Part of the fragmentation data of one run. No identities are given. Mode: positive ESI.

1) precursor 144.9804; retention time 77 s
ms2 = [(97.9936, 9999), (98.9889, 764), (99.9874, 897), (100.1134, 698), (101.9192, 731), (103.9567, 831), (104.9828, 1943), (105.0085, 814), (105.9344, 864), (105.9795, 6327), (106.9571, 814), (106.9989, 2973), (107.9949, 831), (113.9893, 1594), (114.9582, 847), (114.9855, 7509), (115.9859, 781), (116.0051, 831), (116.9077, 1445), (117.0042, 1080), (119.0790, 947), (123.9897, 2259), (129.0599, 814), (130.9958, 914), (134.9178, 1395), (136.9981, 2939), (138.0031, 914)]

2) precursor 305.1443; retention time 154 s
ms2 = [(115.0756, 4883), (118.0020, 5580), (145.1090, 5000), (146.0022, 4766), (162.9763, 5814), (166.9641, 5233), (174.9002, 4302), (183.9480, 4302), (209.1715, 6278), (224.9964, 3371), (226.9402, 4536), (228.0089, 4419), (230.9637, 9999), (241.1615, 4536), (244.1005, 5463), (247.0855, 5463), (264.8901, 5580), (287.0300, 4185), (296.0368, 6047), (303.1801, 5697), (303.2325, 6278)]

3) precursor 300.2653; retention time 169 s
ms2 = [(123.0425, 3648), (140.1438, 6859), (161.9639, 4086), (162.9152, 3721), (162.9720, 9269), (164.0527, 4233), (171.8731, 3576), (172.1107, 3795), (197.1193, 4160), (209.1440, 4013), (219.1060, 6859), (220.1005, 6128), (220.9495, 4160), (222.1059, 3648), (223.9430, 6128), (225.0059, 3868), (234.0378, 4086), (239.2433, 3939), (240.9891, 8467), (257.2523, 9999), (257.9820, 4378), (261.1907, 3868), (264.2328, 4013), (265.9406, 4743), (267.0713, 3721), (269.0493, 3795), (276.0347, 4013), (276.2596, 3795)]

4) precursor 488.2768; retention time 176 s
ms2 = [(113.0645, 5998), (132.1028, 5748), (141.1514, 5998), (147.9977, 6247), (152.0492, 5998), (161.1239, 6873), (162.0145, 6247), (193.0327, 6247), (202.1245, 6497), (228.9803, 5998), (249.1637, 6125), (259.1071, 6624), (273.9650, 5875), (281.1437, 6374), (298.1187, 5875), (328.1490, 7749), (341.0951, 7749), (343.2919, 7998), (378.2284, 5998), (391.1768, 6247), (407.8003, 9999), (410.1549, 9123), (411.0422, 5998), (412.1809, 6374), (433.0009, 5998), (443.2324, 6497), (467.3438, 7250), (485.3557, 7123)]

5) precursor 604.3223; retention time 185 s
ms2 = [(133.0536, 5553), (136.0712, 6331), (226.1398, 5331), (226.9583, 5889), (243.9692, 6110), (245.1084, 6221), (296.1729, 5331), (352.7382, 6889), (363.2635, 6667), (386.1811, 5442), (402.0685, 5331), (412.2369, 5442), (445.0438, 5331), (471.7897, 5668), (483.9108, 5668), (492.8351, 5331), (496.1678, 6999), (496.8064, 7331), (526.9464, 5778), (569.7133, 5668), (585.2692, 7889), (595.3344, 5331), (595.8431, 6331), (600.7570, 6778), (601.2596, 8110), (601.3230, 9225), (602.2677, 9999), (602.3460, 5778)]

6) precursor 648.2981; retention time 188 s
ms2 = [(147.0817, 460), (167.1057, 593), (190.0828, 451), (198.1098, 743), (234.1568, 487), (244.1308, 1106), (264.1715, 540), (280.1074, 575), (282.1730, 779), (290.2473, 611), (313.1515, 451), (332.1657, 460), (348.1676, 451), (379.1470, 469), (429.0184, 531), (431.2543, 699), (460.0416, 460), (460.5583, 522), (562.3084, 575), (598.3021, 663), (600.2858, 690), (628.2925, 752), (630.3137, 9999), (631.3144, 3169), (631.3969, 478), (632.3130, 3132), (633.3002, 655), (646.2856, 663)]

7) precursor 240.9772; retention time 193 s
ms2 = [(95.0486, 777), (139.0362, 829), (140.1402, 691), (144.1349, 743), (145.0587, 864), (151.0768, 777), (158.9511, 518), (160.1077, 639), (161.0889, 984), (162.9741, 9999), (163.9662, 725), (164.9847, 864), (171.1044, 691), (180.9842, 1848), (181.1226, 760), (195.1210, 795), (203.1079, 846), (204.0650, 1036), (211.1105, 881)]

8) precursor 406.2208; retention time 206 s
ms2 = [(106.0714, 749), (119.0830, 749), (126.0586, 749), (129.0663, 886), (133.0950, 818), (135.0747, 886), (152.0515, 818), (153.0717, 886), (173.0935, 920), (181.1186, 971), (218.0838, 835), (249.0880, 937), (256.1326, 784), (257.1274, 835), (269.9799, 868), (296.1421, 784), (313.1558, 852), (346.2344, 767), (356.1919, 868), (357.0614, 835), (368.1645, 835), (369.0295, 1005), (372.2352, 9999), (372.9013, 835), (373.2361, 1636), (374.2361, 1413), (390.2478, 801), (404.3105, 886)]

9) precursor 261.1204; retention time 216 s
ms2 = [(97.9951, 5050), (99.0818, 4565), (102.9463, 6020), (105.0695, 4274), (122.9761, 4371), (136.9529, 7284), (151.0740, 8354), (179.9662, 4274), (180.9769, 4953), (184.0341, 4856), (188.1500, 4274), (192.0771, 4856), (192.1433, 5729), (197.9834, 5244), (199.1164, 4856), (202.0282, 4371), (213.0869, 4274), (219.0167, 4274), (221.9810, 4565), (222.0844, 5923), (225.1116, 4177), (230.0990, 5050), (230.9723, 4468), (243.1743, 4565), (245.1522, 4565), (259.0712, 6020), (259.1323, 4468), (259.2823, 9999)]

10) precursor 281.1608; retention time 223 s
ms2 = [(109.1035, 1146), (121.0617, 4118), (122.0599, 1083), (127.1227, 976), (135.0011, 976), (135.0866, 1189), (137.0904, 1104), (140.0966, 976), (161.1318, 1125), (166.0967, 3332), (167.1031, 1359), (178.1023, 955), (179.1504, 1104), (193.0662, 1189), (193.2045, 1104), (194.9866, 1232), (195.2154, 976), (201.1441, 976), (203.0228, 955), (207.0998, 9999), (208.1033, 1104), (235.1275, 3991), (237.0805, 998), (250.1453, 1167), (260.0278, 1210), (263.0663, 1210), (264.1690, 1338), (279.1879, 2378)]

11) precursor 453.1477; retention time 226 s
ms2 = [(127.0061, 2555), (198.9654, 3098), (210.1256, 2716), (211.0649, 9999), (212.0660, 2608), (229.0730, 6086), (231.2150, 2935), (252.1041, 2608), (256.1530, 7338), (279.1295, 2663), (285.1432, 2608), (297.1334, 5975), (304.1844, 3098), (313.2005, 2608), (314.1510, 3259), (315.1513, 3151), (316.9511, 2663), (317.1425, 2988), (357.1342, 3098), (373.1748, 3151), (387.1101, 2880), (391.9694, 2827), (397.8071, 3043), (413.7027, 2771), (419.2184, 2663), (423.1725, 2716), (450.1828, 2827), (451.1461, 3533)]

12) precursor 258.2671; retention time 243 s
ms2 = [(57.0847, 2170), (101.9535, 2170), (103.0756, 2751), (113.1322, 2486), (119.0853, 2486), (131.1055, 2274), (133.0859, 2539), (133.1135, 2274), (148.8560, 2328), (150.0507, 2381), (158.9686, 2274), (179.9606, 9999), (189.1588, 2697), (193.0189, 2593), (196.9179, 2221), (197.9724, 3227), (202.0197, 2274), (204.0816, 2646), (205.0869, 2221), (209.1856, 2274), (217.0864, 2909), (219.0727, 2697), (231.1599, 2328), (235.0007, 2751), (239.0916, 4498), (244.1436, 2221), (246.0880, 2328), (256.2634, 6561)]

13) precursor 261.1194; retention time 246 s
ms2 = [(109.0981, 6436), (120.0496, 6846), (134.9605, 6983), (140.0023, 5615), (142.0847, 6026), (165.0945, 5889), (165.1268, 6436), (178.9455, 6846), (179.9690, 6710), (181.0145, 5752), (181.0950, 5752), (181.1593, 6162), (181.9692, 5752), (199.0246, 6983), (202.0342, 7804), (205.0868, 6983), (205.9771, 6162), (219.9426, 6573), (223.0799, 5752), (229.1222, 5752), (235.9448, 7530), (243.1777, 6162), (244.1689, 9999), (247.1605, 6299), (258.2773, 9999), (259.0753, 6846), (259.1267, 5889), (259.1588, 7667)]

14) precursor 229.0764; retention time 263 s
ms2 = [(80.8711, 1490), (98.9922, 2119), (105.0337, 3343), (105.0533, 1390), (108.0191, 1589), (115.1390, 1524), (128.9529, 1954), (130.9609, 1258), (145.9308, 1457), (148.0988, 1490), (151.0362, 9999), (152.0409, 1556), (152.9457, 1357), (155.0500, 2781), (158.9579, 1722), (166.0515, 1556), (167.0069, 1192), (178.9363, 1357), (181.9521, 1589), (182.9656, 1324), (187.0507, 1589), (190.9360, 1357), (191.1699, 1424), (192.0901, 1457), (201.1683, 1357), (211.0832, 1954), (220.8991, 1390), (227.1219, 1225)]

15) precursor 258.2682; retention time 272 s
ms2 = [(105.9423, 2990), (111.1110, 3307), (119.0873, 3071), (144.9072, 3857), (148.1185, 4409), (155.1422, 3857), (162.9733, 6142), (165.1575, 3621), (167.1077, 3071), (179.9615, 8030), (181.0918, 3149), (183.0846, 4409), (197.9804, 3149), (203.1186, 3307), (208.1704, 3071), (210.0959, 3701), (211.1127, 4723), (214.9034, 4409), (215.1427, 3149), (219.0194, 3779), (220.9974, 3621), (225.0815, 3071), (235.9411, 3621), (236.9572, 3071), (239.1775, 4251), (240.1542, 3227), (256.2534, 9999), (256.2975, 5667)]

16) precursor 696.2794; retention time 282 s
ms2 = [(177.0596, 5465), (181.1214, 6800), (218.1221, 5733), (229.9479, 5465), (261.0713, 5333), (311.2042, 6397), (337.0926, 5998), (349.3041, 7468), (351.2000, 5733), (369.1712, 5465), (370.7561, 5733), (395.2296, 6133), (401.2310, 6133), (407.0166, 5598), (489.5975, 7065), (505.2445, 5598), (511.2147, 5865), (546.8037, 6800), (559.2773, 6800), (580.0835, 6668), (580.6541, 5598), (586.4187, 5865), (589.1064, 5998), (659.3223, 5733), (673.5082, 9999), (675.3397, 5198), (677.2167, 6530), (694.3197, 6668)]

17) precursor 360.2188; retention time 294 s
ms2 = [(111.0272, 7446), (117.0566, 6113), (119.0896, 6113), (126.1123, 6557), (148.1089, 5777), (161.0935, 6335), (179.0907, 6888), (180.9821, 5669), (181.0946, 5891), (191.9556, 5446), (211.0594, 5333), (212.0305, 6557), (217.0857, 5000), (219.0962, 4888), (224.1122, 4888), (225.1652, 5222), (235.1104, 5222), (238.1621, 5446), (248.1780, 5669), (252.1855, 4888), (260.1459, 8666), (269.1925, 4888), (280.2198, 5555), (280.9066, 4888), (282.1355, 5446), (291.0473, 5669), (313.1665, 5111), (328.2115, 9999)]

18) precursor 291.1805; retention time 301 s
ms2 = [(56.9525, 2321), (123.1175, 2277), (132.0937, 2321), (144.1060, 3707), (149.0990, 2055), (160.1337, 6341), (183.1227, 2500), (195.0401, 2635), (203.1417, 2188), (208.0014, 2589), (211.0618, 3573), (211.1228, 2099), (212.0945, 2857), (229.0674, 2144), (241.0407, 2456), (247.1697, 2144), (247.2041, 2410), (259.0847, 2635), (260.1494, 2188), (271.9265, 2903), (273.2573, 2188), (275.0953, 2099), (275.2036, 7186), (289.0855, 4064), (289.1256, 3573), (289.1550, 9999), (289.2086, 2635), (289.2941, 2144)]

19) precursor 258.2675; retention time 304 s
ms2 = [(97.1006, 3889), (105.0715, 3333), (128.9059, 3543), (131.0889, 3056), (134.9475, 4236), (153.8188, 2986), (154.9820, 4096), (159.1216, 5069), (170.0174, 3473), (172.9783, 3196), (176.0044, 3056), (177.0807, 3473), (179.0061, 3126), (179.9613, 7085), (181.0892, 3750), (189.1149, 3333), (189.1591, 3959), (196.1242, 4376), (197.9665, 3196), (204.1360, 5209), (204.8983, 3056), (217.0798, 3263), (221.9809, 3196), (234.8938, 3126), (238.2506, 3819), (252.1286, 3473), (256.2625, 9999), (256.2906, 4513)]

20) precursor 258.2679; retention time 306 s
ms2 = [(56.0383, 2894), (111.1176, 3159), (132.0225, 3356), (134.9590, 2764), (145.9104, 2830), (145.9825, 2894), (148.0482, 2894), (149.0695, 2764), (159.1415, 3159), (178.9435, 2764), (179.9610, 9999), (196.2451, 3356), (197.9758, 4014), (204.1353, 4673), (207.1693, 2764), (213.1389, 3093), (225.8824, 2894), (233.9489, 3486), (234.0737, 2960), (239.1435, 5000), (239.2051, 3815), (240.2638, 3815), (240.9599, 2764), (241.1597, 4673), (242.8916, 2894), (251.0140, 3093), (256.2089, 2830), (256.2690, 6250)]

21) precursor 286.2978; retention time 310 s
ms2 = [(97.0635, 5664), (100.9989, 6625), (111.0756, 4578), (146.9608, 5664), (151.0081, 5782), (159.0841, 5782), (160.1050, 4458), (178.0623, 4338), (189.1508, 5301), (194.0601, 6385), (196.2009, 4458), (197.9500, 5782), (207.9871, 4338), (219.0287, 4338), (220.9266, 5301), (223.2047, 4578), (224.9758, 5301), (232.9277, 4217), (233.0857, 4698), (235.1046, 6267), (239.0425, 4941), (259.1489, 5061), (260.9269, 5904), (268.3000, 6145), (271.1361, 4578), (272.1530, 4458), (282.7380, 6022), (284.2872, 9999)]

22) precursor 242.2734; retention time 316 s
ms2 = [(99.0283, 2940), (99.0422, 3308), (100.9389, 2794), (105.0675, 3160), (114.8664, 3087), (117.0675, 3233), (122.0619, 3970), (128.0668, 3381), (130.9706, 2940), (143.1042, 3529), (149.1233, 3529), (162.1184, 4408), (162.9718, 9999), (163.0116, 4189), (163.9724, 6029), (175.0738, 3894), (175.9703, 3014), (179.0356, 3087), (181.0600, 3602), (182.9530, 3233), (183.0795, 3821), (188.0301, 4335), (195.1401, 3308), (200.9858, 4485), (202.1245, 3602), (204.0504, 3894), (225.1834, 4189), (231.0693, 3821)]

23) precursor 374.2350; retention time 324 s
ms2 = [(97.0106, 5281), (119.0897, 7644), (126.0454, 6629), (133.0800, 5507), (135.1189, 5396), (143.0884, 6407), (149.0553, 8651), (149.9143, 5170), (152.0616, 6407), (171.1120, 7303), (173.1252, 5059), (183.0284, 5170), (189.1206, 6181), (199.0211, 5507), (205.1579, 5170), (209.1252, 5059), (214.9155, 5733), (247.1415, 7303), (296.0056, 5507), (299.1885, 6070), (313.1599, 5396), (322.3700, 6629), (331.1919, 5844), (331.9856, 5733), (346.7907, 5733), (355.1765, 9999), (356.1900, 5507), (371.1590, 7192)]

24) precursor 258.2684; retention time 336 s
ms2 = [(98.0602, 3664), (99.0799, 2672), (101.0609, 3416), (109.1021, 2796), (134.9500, 2796), (155.0755, 3293), (178.9531, 2796), (183.0123, 3293), (187.0679, 3913), (189.1617, 3229), (190.1676, 2857), (195.1234, 2982), (200.9209, 2547), (202.0708, 3043), (205.1042, 2920), (212.9534, 4597), (214.9231, 2982), (216.0549, 3477), (217.0713, 3664), (217.8638, 3043), (230.1112, 5030), (236.8749, 2796), (237.0833, 3106), (239.1502, 2920), (240.2673, 2547), (246.2225, 2609), (256.2590, 9999), (256.3051, 6396)]

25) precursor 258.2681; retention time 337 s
ms2 = [(95.0814, 4181), (101.1369, 4362), (121.1007, 7364), (133.1043, 4091), (134.9523, 3725), (143.0589, 4907), (147.0476, 3907), (159.0238, 3817), (169.0949, 4362), (170.0617, 4636), (179.9615, 9999), (187.1713, 4091), (188.0218, 3725), (189.1641, 4091), (189.9425, 4362), (192.0992, 4455), (195.0705, 3817), (197.9751, 7727), (207.1754, 3999), (210.1337, 3817), (216.0607, 4273), (217.0917, 4907), (239.1439, 3725), (239.9849, 3817), (245.0993, 3999), (254.9239, 3907), (256.2624, 7906), (256.2997, 9636)]

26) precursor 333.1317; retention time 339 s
ms2 = [(91.0513, 2472), (110.0645, 2788), (119.0786, 2314), (122.1013, 2263), (136.1160, 2158), (147.0836, 2158), (178.9474, 2630), (183.1304, 2421), (192.1099, 2209), (203.1100, 2158), (204.1069, 2314), (206.1286, 9999), (207.1292, 2314), (214.9150, 4103), (223.1179, 2314), (230.8873, 2314), (231.8985, 2630), (232.9291, 2209), (235.1425, 2788), (236.9847, 2788), (244.1400, 2526), (247.1276, 2526), (258.2831, 5000), (267.1096, 2684), (273.9645, 2209), (313.2649, 2158), (331.1800, 2314), (331.2202, 3632)]

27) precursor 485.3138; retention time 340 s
ms2 = [(128.9578, 1060), (138.0892, 1060), (152.9855, 1019), (173.0764, 956), (184.0690, 977), (184.1419, 915), (262.9591, 1123), (266.9666, 936), (296.1011, 1019), (309.0940, 977), (337.0523, 998), (355.1447, 936), (365.1530, 1580), (372.2494, 9999), (373.2548, 1039), (374.2623, 1206), (383.1589, 1123), (386.0639, 1289), (395.2177, 1081), (406.1720, 1912), (421.2090, 1060), (439.9904, 1039), (472.6722, 1123), (474.1922, 1123), (482.2565, 956), (482.3428, 1393), (483.2971, 2058), (483.7664, 1123)]

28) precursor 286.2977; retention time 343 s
ms2 = [(101.0627, 5128), (125.0951, 4529), (137.0993, 4103), (141.1654, 4699), (145.0726, 4445), (146.1221, 4956), (149.0939, 4786), (158.9634, 4015), (164.0473, 5297), (168.0378, 4272), (168.8490, 4188), (169.0507, 4699), (174.0086, 3758), (207.1007, 4015), (213.9126, 3758), (218.0897, 3846), (219.8981, 5128), (220.9319, 7009), (221.0684, 3674), (221.1128, 5382), (240.2283, 3758), (244.0874, 4272), (247.0379, 3846), (256.1485, 3846), (263.9023, 4188), (271.2044, 3674), (284.2905, 9999), (284.3284, 4357)]

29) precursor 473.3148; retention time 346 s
ms2 = [(129.9838, 793), (151.0055, 846), (162.0853, 829), (169.0923, 776), (197.1190, 864), (205.1093, 776), (205.1579, 970), (209.0543, 935), (220.1847, 882), (223.0528, 829), (283.9304, 935), (302.8555, 935), (345.1616, 917), (360.2503, 9999), (361.2510, 1675), (362.2607, 1234), (363.1691, 811), (366.4383, 1023), (403.0592, 811), (405.3882, 899), (406.2240, 882), (407.1091, 829), (423.0771, 970), (428.1069, 935), (431.3162, 1199), (446.9736, 829), (451.1353, 864), (471.3287, 1217)]

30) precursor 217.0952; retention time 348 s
ms2 = [(101.0309, 5358), (105.0737, 5952), (111.0882, 5952), (118.0106, 5122), (125.9896, 7146), (128.0601, 5240), (129.0734, 5716), (135.0542, 5834), (141.0664, 7146), (145.0647, 6070), (149.1307, 5598), (153.0302, 6193), (153.0893, 5476), (161.9639, 5240), (163.0677, 6669), (178.0916, 5240), (183.9775, 6311), (185.0969, 5358), (188.0547, 6311), (189.1563, 5240), (195.0652, 5476), (196.0755, 6311), (198.1181, 6429), (201.1496, 5358), (202.0143, 5122), (214.9185, 6070), (215.0929, 9999), (215.1199, 8810)]

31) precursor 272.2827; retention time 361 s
ms2 = [(119.0919, 2258), (149.8874, 1890), (152.9414, 1843), (153.1261, 2166), (161.1366, 2442), (166.1573, 2166), (173.8014, 2166), (176.0099, 2028), (185.0967, 1705), (190.1676, 2213), (199.0210, 1890), (200.8616, 1843), (201.0760, 1936), (202.0368, 1890), (202.1386, 1843), (211.9814, 1936), (224.0022, 2119), (225.0042, 2580), (225.1624, 1798), (229.1249, 2074), (229.1611, 1843), (230.8877, 1751), (232.9306, 2074), (241.1117, 1936), (256.1170, 2351), (270.2163, 1890), (270.2747, 2304), (270.3140, 9999)]

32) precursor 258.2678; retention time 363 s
ms2 = [(95.0872, 1742), (134.9753, 1321), (141.1299, 1405), (144.0628, 1461), (147.0185, 1208), (149.0235, 1601), (160.9874, 1264), (172.0294, 1658), (173.0045, 1405), (177.0701, 1236), (179.9554, 1236), (189.1654, 1405), (201.0081, 1321), (205.0920, 1292), (208.8948, 1321), (213.9738, 1939), (215.0669, 1714), (215.0874, 1405), (218.9458, 1236), (221.2401, 1685), (232.1443, 1517), (232.9212, 1292), (236.1094, 1348), (236.8960, 1348), (238.1168, 2163), (240.2684, 1236), (256.2607, 3932), (256.2994, 9999)]

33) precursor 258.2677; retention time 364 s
ms2 = [(58.8912, 998), (113.1322, 887), (116.9662, 820), (117.0696, 976), (126.0520, 909), (136.0573, 909), (137.0924, 976), (160.0771, 887), (163.1131, 998), (169.1958, 1042), (179.9633, 887), (189.1587, 843), (190.0686, 976), (191.9115, 776), (197.9712, 1197), (209.0962, 909), (211.0665, 865), (212.0856, 998), (212.2277, 1064), (212.9590, 953), (213.1216, 887), (216.1805, 798), (220.9384, 931), (239.1499, 820), (240.1606, 776), (255.0890, 1153), (256.1996, 1130), (256.2997, 9999)]

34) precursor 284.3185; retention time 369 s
ms2 = [(131.0570, 9999), (151.9460, 7962), (157.1244, 5929), (167.0872, 8131), (178.9449, 7286), (183.1116, 6098), (204.8527, 6098), (216.0956, 7455), (225.2160, 6436), (231.2263, 7455), (239.1283, 8469), (247.1693, 7624), (250.2926, 7455), (251.1940, 7117), (257.1115, 6605)]

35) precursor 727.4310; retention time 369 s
ms2 = [(107.9657, 9607), (142.0204, 8425), (231.1386, 9999), (347.1944, 9607), (398.0956, 7841), (407.2012, 8034), (439.7442, 8233), (441.2773, 7058), (454.2614, 8034), (490.1041, 7250), (638.2596, 5879), (639.2850, 8817), (646.1118, 7642), (648.1877, 7250), (679.1085, 7058), (692.2733, 6859), (718.6512, 7642), (725.3949, 5096)]

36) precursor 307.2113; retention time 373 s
ms2 = [(101.0607, 715), (107.9648, 1230), (110.0358, 629), (117.0781, 629), (119.0808, 715), (121.1027, 643), (123.0400, 787), (149.0178, 901), (171.1794, 744), (183.1412, 772), (190.1618, 629), (198.9366, 658), (209.1105, 987), (209.1566, 629), (211.0115, 643), (225.0696, 658), (231.1325, 729), (234.1214, 816), (235.1292, 9999), (236.1295, 1702), (253.1377, 729), (263.1592, 1330), (265.0903, 715), (275.1585, 830), (290.8863, 801), (291.2017, 987), (305.1557, 4679), (305.2048, 1444)]

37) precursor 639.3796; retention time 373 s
ms2 = [(158.9609, 7001), (163.0750, 6000), (221.0152, 6000), (227.1196, 5856), (257.1370, 5856), (269.2348, 6000), (315.1866, 6140), (343.1342, 5572), (355.1798, 5711), (358.2304, 7430), (383.1287, 6429), (392.9063, 9143), (405.1434, 6429), (410.8400, 5711), (422.1766, 6284), (427.2751, 7430), (445.2287, 7141), (489.2364, 5711), (510.2044, 7141), (517.1196, 7713), (522.9200, 7430), (545.3013, 5856), (548.2473, 5572), (569.2432, 9999), (607.8467, 6712), (607.8810, 6568), (637.3759, 6000), (637.4644, 5856)]

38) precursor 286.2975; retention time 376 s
ms2 = [(95.0904, 534), (109.1019, 468), (119.0851, 431), (125.1329, 431), (127.1447, 468), (133.9643, 412), (137.0899, 477), (155.1074, 412), (165.1554, 459), (202.2062, 412), (207.0576, 431), (207.9722, 431), (208.0928, 477), (209.1277, 599), (209.1910, 449), (210.9073, 412), (221.2193, 477), (223.1685, 440), (224.0852, 515), (224.9053, 468), (243.0840, 618), (244.0158, 468), (245.1083, 487), (263.0074, 440), (267.2267, 431), (282.1453, 515), (284.2567, 496), (284.3301, 9999)]

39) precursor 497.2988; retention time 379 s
ms2 = [(117.0912, 5091), (133.0823, 4629), (183.1171, 4629), (226.9505, 4908), (232.1353, 5650), (243.1494, 4908), (254.1459, 5091), (286.2068, 4629), (297.2395, 4723), (301.1434, 4629), (323.7292, 4723), (325.2242, 4443), (334.7254, 4443), (351.1853, 5000), (362.8771, 4723), (373.2245, 4814), (376.0792, 4537), (384.8763, 4908), (395.2299, 5091), (430.2386, 4723), (440.7885, 4443), (441.2525, 5000), (451.4070, 5091), (453.2126, 4814), (486.3428, 8057), (494.5583, 9999), (495.3235, 7315), (495.5731, 5650)]

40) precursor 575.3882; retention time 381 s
ms2 = [(133.0933, 1398), (155.0185, 1429), (161.0229, 1517), (177.1149, 3600), (193.0300, 1637), (203.1757, 1637), (221.1428, 1637), (256.1617, 1666), (265.1779, 1488), (272.1398, 1547), (304.8993, 1458), (321.1858, 1517), (322.1664, 1785), (335.2568, 2083), (336.2786, 1993), (429.4920, 1815), (436.3207, 1607), (441.8341, 1398), (447.2553, 1934), (460.1434, 1517), (466.1744, 1398), (511.0282, 1429), (519.7397, 1696), (519.8531, 1429), (525.2765, 1429), (526.3124, 1398), (545.6321, 1607), (573.3998, 9999)]

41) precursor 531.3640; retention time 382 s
ms2 = [(121.0634, 2789), (127.0036, 2157), (128.9467, 2315), (133.0837, 2684), (147.0814, 2105), (149.0941, 2526), (166.1009, 2105), (176.0706, 2473), (177.1085, 2842), (185.0182, 2526), (192.9442, 2421), (205.0466, 2052), (209.1223, 2315), (258.2875, 2210), (275.0862, 2579), (363.2261, 2368), (403.2331, 2842), (432.1896, 2684), (439.2356, 2684), (455.3059, 2368), (474.9168, 2631), (488.5240, 3422), (497.3169, 2526), (498.0101, 2421), (499.1700, 2948), (511.0100, 2315), (529.3754, 9999), (529.5637, 2421)]

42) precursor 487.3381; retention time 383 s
ms2 = [(133.0841, 2041), (144.0772, 2880), (155.0705, 2461), (168.9138, 2198), (182.9772, 2250), (183.0677, 2408), (188.1010, 3193), (210.1222, 3089), (228.0536, 2461), (244.8875, 2565), (253.9049, 2095), (270.0555, 1885), (288.3070, 2408), (313.1738, 2304), (327.2230, 1885), (335.2792, 2041), (367.0254, 2408), (370.8943, 2671), (401.1436, 1989), (403.1473, 2095), (438.8686, 2198), (441.0771, 2146), (453.2870, 2932), (453.7868, 2198), (454.3043, 2408), (485.2820, 2984), (485.3476, 9999), (485.7965, 3560)]

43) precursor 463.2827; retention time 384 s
ms2 = [(105.0716, 6437), (133.0837, 7671), (166.0855, 9176), (186.0837, 6713), (260.1365, 6437), (271.2671, 6437), (273.2704, 6161), (289.9892, 6301), (298.1634, 7531), (333.1797, 5890), (366.1605, 6026), (373.2094, 6161), (375.1189, 6984), (377.1868, 6161), (378.1782, 6713), (379.2007, 5890), (384.1623, 6301), (385.2671, 5890), (390.2523, 6026), (397.8141, 6161), (401.1557, 5890), (407.2298, 6026), (408.0375, 5890), (419.1849, 6437), (430.2636, 6437), (431.2881, 6984), (454.3128, 6161), (460.3942, 9999)]

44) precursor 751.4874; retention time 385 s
ms2 = [(129.9815, 7634), (153.0472, 7087), (202.1074, 6906), (217.1180, 7634), (226.9499, 9637), (276.2659, 7634), (285.1591, 8905), (295.1192, 6725), (303.1188, 7450), (353.1985, 6725), (392.8672, 7272), (399.1966, 6906), (412.8437, 7087), (434.8374, 8543), (437.1107, 6725), (504.1671, 7819), (567.2510, 6725), (568.6645, 8181), (597.2650, 8359), (661.5988, 8359), (677.8024, 8905), (678.6992, 8181), (684.4304, 7087), (706.3634, 6906), (717.4516, 9999), (722.4181, 7634), (747.5021, 8543), (749.6531, 7450)]

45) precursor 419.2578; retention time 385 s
ms2 = [(127.0349, 6669), (132.9964, 8075), (141.0709, 9829), (144.8690, 7899), (160.0419, 6141), (177.1629, 7370), (179.9742, 9477), (184.0745, 6669), (189.1287, 7018), (214.9182, 9477), (234.0771, 8244), (234.1258, 7370), (239.1562, 8597), (254.1459, 9999), (279.1648, 6141), (331.1627, 7370), (333.1759, 7547), (339.2009, 7194), (356.8775, 6493), (361.1200, 7370), (365.1479, 6317), (376.1988, 7018), (385.0286, 7547), (385.2358, 7194), (387.2419, 7370), (398.2944, 6141), (402.2125, 6141), (414.1833, 9829)]

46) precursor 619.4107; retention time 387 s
ms2 = [(189.1011, 2311), (193.1403, 2311), (218.9163, 2548), (225.1013, 2359), (226.9366, 2405), (273.1581, 2216), (280.0730, 2500), (281.6908, 2405), (305.1143, 2029), (309.1779, 2075), (311.1830, 2029), (332.0068, 2311), (371.1468, 2548), (374.1475, 2593), (393.0246, 2264), (419.2046, 2170), (427.2010, 2548), (462.0957, 2264), (486.4974, 2029), (525.7774, 2075), (534.2404, 2122), (550.9580, 2311), (570.8254, 2029), (584.7711, 2500), (585.8691, 2500), (593.8594, 2075), (617.2878, 2311), (617.4236, 9999)]

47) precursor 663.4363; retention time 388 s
ms2 = [(180.9900, 5220), (184.0743, 4888), (190.0657, 6553), (253.1280, 6111), (265.1315, 5664), (271.0778, 5444), (279.7100, 6553), (321.0307, 5444), (330.9848, 6999), (342.2276, 5332), (344.1080, 5000), (372.2173, 5220), (375.2389, 5000), (377.3264, 5220), (396.2310, 6776), (405.2313, 5109), (449.2819, 5109), (498.2935, 5000), (563.3462, 7111), (596.4473, 5220), (605.2288, 6441), (617.3043, 5332), (617.4230, 5444), (629.9786, 6111), (635.2700, 5776), (659.5203, 8441), (661.3113, 7223), (661.4487, 9999)]

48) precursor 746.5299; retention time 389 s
ms2 = [(192.9052, 6152), (259.1354, 5997), (266.1671, 6308), (307.0258, 5997), (349.2070, 5384), (386.0832, 6769), (392.8588, 5691), (400.4098, 8462), (402.2280, 5846), (463.0973, 6614), (514.3350, 5691), (514.4568, 5384), (563.8612, 6769), (603.2327, 7383), (635.1395, 7073), (673.5282, 7073), (685.9247, 5539), (717.4613, 9999), (720.3964, 6924)]

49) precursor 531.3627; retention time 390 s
ms2 = [(188.1004, 1666), (208.1446, 1350), (210.1130, 1666), (254.1385, 1551), (276.1492, 1781), (286.0771, 1436), (301.2122, 1378), (323.7324, 1378), (394.9327, 1407), (395.1266, 1350), (402.9829, 1695), (425.2287, 1350), (439.2508, 1551), (439.7566, 1723), (441.1350, 1465), (446.9437, 1666), (456.6654, 1953), (463.4959, 1350), (494.8299, 1494), (497.3124, 5141), (497.8101, 2670), (505.3027, 1522), (516.4000, 1350), (527.3054, 1609), (527.8194, 1378), (528.6127, 1436), (529.3141, 1407), (529.3687, 9999)]

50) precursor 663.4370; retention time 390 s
ms2 = [(245.1115, 2556), (257.2167, 2994), (263.1301, 3359), (265.1453, 2774), (288.9221, 2847), (289.0811, 2556), (291.2305, 3139), (302.2217, 3870), (326.2440, 3285), (332.9903, 3139), (364.1593, 2922), (371.1699, 3797), (375.2648, 3212), (382.9165, 3139), (385.1727, 5621), (410.7996, 2994), (416.8850, 2922), (418.3249, 3359), (483.2805, 2702), (526.0558, 2922), (550.3929, 2922), (557.0622, 3432), (586.8378, 2994), (612.3398, 2994), (643.2552, 3285), (647.9949, 2994), (661.4452, 9999), (661.7518, 2629)]

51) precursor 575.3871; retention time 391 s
ms2 = [(136.0526, 1626), (235.0584, 1555), (245.1519, 1555), (274.0832, 1590), (298.1732, 1696), (323.7395, 1626), (329.1805, 1555), (362.2248, 1555), (373.9473, 1873), (396.2742, 1661), (410.9407, 1626), (413.2639, 1555), (413.4258, 1626), (501.2480, 1590), (508.2909, 1803), (533.2242, 1803), (541.3430, 3392), (541.8590, 1661), (549.3383, 1661), (549.8187, 1732), (551.4206, 1838), (563.7999, 1979), (565.7344, 1768), (570.4515, 2544), (572.3290, 1732), (573.3939, 9999), (573.4838, 1626), (573.8478, 2580)]

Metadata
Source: Cyanobacteria
MS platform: maXis
Preparation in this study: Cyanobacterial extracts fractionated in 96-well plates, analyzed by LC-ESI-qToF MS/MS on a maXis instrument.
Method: LC-ESI-qToF MS/MS, maXis
Title: Cyanobacteria
